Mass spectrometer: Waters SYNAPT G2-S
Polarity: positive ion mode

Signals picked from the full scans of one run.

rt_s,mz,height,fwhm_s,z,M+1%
971,402.982,7.8e2,49,-,-
971,759.554,7.3e2,49,-,-
971,401.984,7.2e2,95,-,-
971,745.545,7.2e2,51,-,-
971,166.107,6.2e2,29,-,-
971,372.062,5.9e2,37,-,-
975,579.533,1.8e3,41,1,45
975,150.113,1.2e3,86,-,-
975,787.588,9.7e2,73,-,-
975,843.727,7.1e2,20,-,-
975,813.600,5.8e2,74,-,-
979,752.229,1.5e3,70,-,-
979,689.192,1.4e3,49,-,-
979,696.646,1.3e3,49,-,-
979,731.526,6.0e2,119,-,-
979,290.015,5.6e2,49,-,-
979,355.219,5.4e2,16,-,-
979,307.044,4.8e2,29,-,-
983,209.166,2.8e3,32,-,-
983,186.185,8.0e2,239,-,-
983,773.584,7.1e2,70,-,-
983,441.316,6.9e2,41,-,-
987,839.622,1.1e3,66,-,-
987,838.227,1.1e3,86,-,-
987,701.407,7.8e2,157,-,-
987,844.696,7.6e2,46,-,-
987,666.635,5.5e2,44,-,-
991,210.185,1.2e3,156,-,-
991,815.659,8.8e2,98,-,-
991,689.210,8.7e2,49,-,-
991,223.217,6.6e2,37,-,-
991,765.665,6.5e2,44,-,-
991,284.295,5.7e2,42,-,-
996,307.201,1.2e3,246,-,-
996,138.092,1.1e3,185,-,-
996,760.577,6.5e2,132,-,-
996,793.700,5.0e2,32,-,-
996,132.102,4.2e2,78,-,-
999,815.644,1.9e3,49,-,-
999,519.138,1.3e3,214,-,-
999,242.284,1.1e3,71,-,-
999,841.676,1.0e3,49,-,-
999,844.671,9.7e2,41,-,-
999,600.466,8.9e2,108,-,-
999,256.263,7.4e2,230,-,-
999,523.598,7.3e2,152,-,-
999,465.344,7.3e2,149,-,-
999,765.536,5.6e2,74,-,-
999,182.173,5.1e2,58,-,-
999,635.598,4.5e2,37,-,-
999,179.119,4.4e2,62,-,-
999,147.066,4.4e2,103,-,-
1004,552.633,1.2e3,102,-,-
1004,745.545,8.8e2,107,-,-
1004,363.309,8.0e2,288,-,-
1004,732.546,7.8e2,66,-,-
1004,669.620,7.1e2,83,-,-
1004,252.196,6.8e2,78,-,-
1004,790.650,6.7e2,46,-,-
1004,225.198,6.5e2,37,-,-
1004,825.759,6.4e2,37,-,-
1004,833.667,5.8e2,37,-,-
1004,328.209,5.1e2,78,-,-
1004,697.648,4.7e2,73,-,-
1008,607.390,9.2e2,66,-,-
1008,690.196,6.9e2,149,-,-
1008,837.599,6.6e2,87,-,-
1008,506.314,3.9e2,34,-,-
1011,539.161,9.2e2,107,-,-
1011,441.321,7.9e2,148,-,-
1011,313.320,6.3e2,46,-,-
1011,195.113,6.2e2,107,-,-
1011,439.204,6.0e2,37,-,-
1011,789.648,4.7e2,37,-,-
1011,761.562,4.6e2,34,-,-
1011,839.230,4.3e2,37,-,-
1011,288.289,4.1e2,37,-,-
1011,149.045,4.0e2,25,-,-
1016,228.102,9.0e2,202,-,-
1016,835.585,8.1e2,90,-,-
1016,219.186,7.9e2,78,-,-
1016,238.180,7.9e2,131,-,-
1016,672.526,6.0e2,78,-,-
1016,298.186,5.8e2,49,-,-
1016,793.708,5.1e2,25,-,-
1016,774.590,4.6e2,25,-,-
1016,669.205,4.4e2,25,-,-
1016,236.164,4.1e2,29,-,-
1020,227.200,9.3e2,98,-,-
1020,224.165,8.2e2,86,-,-
1020,270.314,6.0e2,20,-,-
1020,696.656,6.0e2,25,-,-
1020,608.381,5.7e2,32,-,-
1020,665.463,5.5e2,37,-,-
1020,792.669,5.4e2,70,-,-
1020,709.609,4.2e2,29,-,-
1025,845.705,1.5e3,46,-,-
1025,764.534,1.3e3,53,-,-
1025,239.148,9.9e2,148,-,-
1025,788.601,9.3e2,120,-,-
